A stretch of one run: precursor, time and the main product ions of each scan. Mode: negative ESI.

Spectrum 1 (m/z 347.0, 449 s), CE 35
Major [50-100%]: 191.0. Moderate [10-50%]: 207.0 304.0. Minor [0-10%]: 110.9 132.9 192.0 301.9 310.9 328.8.

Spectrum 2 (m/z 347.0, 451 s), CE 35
Major [50-100%]: 190.9. Moderate [10-50%]: 207.0 304.0 328.9. Minor [0-10%]: 111.0 132.9 192.0 243.0.

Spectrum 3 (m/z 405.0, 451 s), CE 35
Major [50-100%]: 190.9. Moderate [10-50%]: 386.9. Minor [0-10%]: 172.9 192.0 231.1 304.2 358.9 359.9 361.3 369.0 387.9.

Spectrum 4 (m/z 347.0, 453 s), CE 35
Major [50-100%]: 191.0. Moderate [10-50%]: 207.1 304.1 328.8. Minor [0-10%]: 111.0 173.0 192.0 212.9 242.8 289.0 301.8 302.8 310.9 329.9.

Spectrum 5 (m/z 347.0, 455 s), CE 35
Major [50-100%]: 191.0. Moderate [10-50%]: 207.1 304.1 328.9. Minor [0-10%]: 111.0 132.9 173.0 192.1 219.0 288.8 311.0.

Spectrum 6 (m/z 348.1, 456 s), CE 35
Major [50-100%]: 190.9 207.0 304.0. Moderate [10-50%]: 288.9 290.9 328.9. Minor [0-10%]: 111.1 173.0 191.8 208.1 213.0 244.9 287.0 303.0 304.9 306.8 310.9 329.9 330.9.

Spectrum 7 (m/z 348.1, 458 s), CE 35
Major [50-100%]: 191.0 207.0 304.0. Moderate [10-50%]: 328.9. Minor [0-10%]: 111.1 173.0 192.0 208.1 213.0 218.9 245.0 288.9 291.0 302.9 304.9 306.3 306.9 311.0 330.0 330.9.

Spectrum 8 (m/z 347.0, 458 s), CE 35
Major [50-100%]: 190.9. Moderate [10-50%]: 206.9 304.0 328.9. Minor [0-10%]: 111.1 133.0 173.0 192.0 288.9 301.0 301.9 311.0.

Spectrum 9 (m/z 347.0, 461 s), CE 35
Major [50-100%]: 190.9. Moderate [10-50%]: 207.1 304.0 328.8. Minor [0-10%]: 111.0 132.9 192.0 306.8 310.8.

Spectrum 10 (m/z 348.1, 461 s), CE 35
Major [50-100%]: 191.0 207.0 304.0. Moderate [10-50%]: 290.9. Minor [0-10%]: 111.0 173.0 192.0 208.1 212.9 219.0 245.1 278.9 288.9 301.0 303.1 305.2 306.9 310.9 329.0 330.9.

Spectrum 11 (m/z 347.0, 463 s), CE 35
Major [50-100%]: 190.9. Moderate [10-50%]: 207.0 304.0 328.9. Minor [0-10%]: 111.0 172.9 191.9 213.0 288.9 301.0 301.8 311.0 329.8.

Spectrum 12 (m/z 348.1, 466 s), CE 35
Major [50-100%]: 190.9 206.9 304.0. Moderate [10-50%]: 329.0. Minor [0-10%]: 111.0 173.0 191.9 208.0 213.0 245.1 288.8 290.9 303.0 305.0 306.8 311.0 330.2 331.0.

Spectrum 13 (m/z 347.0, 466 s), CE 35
Major [50-100%]: 190.9. Moderate [10-50%]: 207.1 304.0 329.0. Minor [0-10%]: 111.0 133.0 173.0 191.9 288.9 301.0 301.8 306.7 311.0 330.0.

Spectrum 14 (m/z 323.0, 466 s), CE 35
Major [50-100%]: 211.0. Moderate [10-50%]: 96.7 280.0. Minor [0-10%]: 138.9 151.0 193.0 212.0 239.0 244.2 261.9 263.0 265.0 278.9 281.0 288.2 304.1 305.0.

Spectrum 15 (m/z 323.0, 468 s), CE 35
Major [50-100%]: 211.0. Moderate [10-50%]: 96.8 238.9 280.0. Minor [0-10%]: 139.0 151.0 212.0 244.0 261.9 263.0 264.9 276.9 277.8 278.9 281.0 288.1 303.9 304.9.

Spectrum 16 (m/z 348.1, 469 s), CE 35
Major [50-100%]: 190.9 206.9 304.0. Moderate [10-50%]: 329.0. Minor [0-10%]: 111.0 133.0 173.0 192.0 208.0 218.9 245.0 266.9 288.8 290.9 303.0 305.0 306.7 311.0 330.0 331.0.

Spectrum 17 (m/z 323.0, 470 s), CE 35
Major [50-100%]: 211.0. Moderate [10-50%]: 96.9 280.0. Minor [0-10%]: 139.0 151.0 211.9 238.9 244.1 263.1 264.9 277.8 280.9 288.0 304.0 305.0.

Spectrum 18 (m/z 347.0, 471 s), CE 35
Major [50-100%]: 191.0. Moderate [10-50%]: 207.1 304.1 328.9. Minor [0-10%]: 110.9 133.0 192.0 288.9 300.8 301.9 307.0 311.0 330.0 330.8.

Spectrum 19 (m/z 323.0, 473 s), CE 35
Major [50-100%]: 210.9. Moderate [10-50%]: 279.9. Minor [0-10%]: 96.9 139.0 151.0 192.9 212.0 239.1 244.2 262.1 262.9 264.8 278.0 278.9 281.0 288.1 304.0 304.9.

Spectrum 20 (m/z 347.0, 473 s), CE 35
Major [50-100%]: 191.0. Moderate [10-50%]: 207.0 304.1 328.9. Minor [0-10%]: 110.9 133.1 173.0 192.0 288.7 301.8 310.9.

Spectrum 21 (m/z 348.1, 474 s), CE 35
Major [50-100%]: 191.0 207.0 304.0. Moderate [10-50%]: 329.0. Minor [0-10%]: 111.1 173.0 192.0 208.1 245.0 288.9 290.7 302.9 305.0 306.7 310.9 330.8.

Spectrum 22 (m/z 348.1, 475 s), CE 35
Major [50-100%]: 190.9 207.0 304.0. Moderate [10-50%]: 328.9. Minor [0-10%]: 111.0 173.0 192.0 208.1 245.1 288.9 291.0 301.2 302.8 304.9 306.8 310.9 331.0.

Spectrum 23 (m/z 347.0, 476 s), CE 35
Major [50-100%]: 191.0. Moderate [10-50%]: 207.0 304.0 328.9. Minor [0-10%]: 110.8 173.0 192.0 288.8 299.9 300.9 303.0 306.9 311.0 314.0.

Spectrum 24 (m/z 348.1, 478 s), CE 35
Major [50-100%]: 191.0 207.0 304.0. Moderate [10-50%]: 328.9. Minor [0-10%]: 111.0 172.9 186.9 192.0 193.0 208.0 212.9 244.9 251.0 287.0 288.9 290.9 300.9 302.9 305.1 306.7 310.9 331.0.

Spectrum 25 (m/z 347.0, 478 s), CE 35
Major [50-100%]: 190.9. Moderate [10-50%]: 207.0 304.0 328.9. Minor [0-10%]: 111.0 133.1 173.0 191.9 242.9 288.9 301.0 302.0 303.3 306.2 311.0 329.8.

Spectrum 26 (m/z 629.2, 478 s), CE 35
Major [50-100%]: 514.1. Moderate [10-50%]: 494.9 513.0 515.1 611.0. Minor [0-10%]: 231.1 261.0 287.0 333.2 352.1 377.1 393.1 406.9 422.2 423.0 448.6 467.1 470.3 493.8 495.8 509.1 581.8 592.9 596.7 610.3 612.2.

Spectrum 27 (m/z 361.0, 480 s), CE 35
Major [50-100%]: 328.9. Minor [0-10%]: 133.0 154.9 190.9 205.0 266.9 330.0.

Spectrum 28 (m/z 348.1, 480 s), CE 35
Major [50-100%]: 190.9 207.0 304.1. Moderate [10-50%]: 329.0. Minor [0-10%]: 111.0 133.0 172.9 191.9 208.0 245.0 250.9 288.9 290.9 301.0 303.0 305.1 306.1 306.7 310.9 314.8 315.8 330.9.

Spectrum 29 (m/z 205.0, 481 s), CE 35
Major [50-100%]: 172.9. Minor [0-10%]: 110.9.

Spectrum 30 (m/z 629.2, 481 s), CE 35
Major [50-100%]: 513.1 514.1. Moderate [10-50%]: 423.0 494.1 494.8 515.1 611.0. Minor [0-10%]: 231.0 333.1 376.8 393.1 420.9 422.1 448.8 467.1 468.1 470.1 480.7 493.3 496.0 509.3 567.1 582.9 592.9 594.9 595.8 596.9 597.9 609.6 612.1.

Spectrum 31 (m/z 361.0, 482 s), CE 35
Major [50-100%]: 328.9. Moderate [10-50%]: 329.9. Minor [0-10%]: 133.0 154.9 266.9 328.3.

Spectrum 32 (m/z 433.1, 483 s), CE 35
Major [50-100%]: 400.9. Moderate [10-50%]: 368.9 402.0. Minor [0-10%]: 370.0.

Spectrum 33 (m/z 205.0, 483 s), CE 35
Major [50-100%]: 172.8. Minor [0-10%]: 111.0.

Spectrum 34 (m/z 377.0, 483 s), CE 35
Major [50-100%]: 344.9. Moderate [10-50%]: 132.9 344.2. Minor [0-10%]: 205.0 282.9 333.9 342.8 346.0.

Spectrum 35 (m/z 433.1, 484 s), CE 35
Major [50-100%]: 400.9. Moderate [10-50%]: 368.9 401.9. Minor [0-10%]: 370.0.

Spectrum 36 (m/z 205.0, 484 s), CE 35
Major [50-100%]: 172.8. Minor [0-10%]: 111.0.

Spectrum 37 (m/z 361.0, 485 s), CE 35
Major [50-100%]: 328.9. Moderate [10-50%]: 330.0. Minor [0-10%]: 133.0 154.9 266.9 328.3.

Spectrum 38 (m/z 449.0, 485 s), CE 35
Major [50-100%]: 416.8. Moderate [10-50%]: 384.8 417.8. Minor [0-10%]: 204.9 414.9.

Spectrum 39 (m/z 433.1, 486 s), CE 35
Major [50-100%]: 400.8. Moderate [10-50%]: 368.9 401.9. Minor [0-10%]: 370.0.

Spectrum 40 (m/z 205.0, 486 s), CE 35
Major [50-100%]: 172.9. Minor [0-10%]: 111.0.
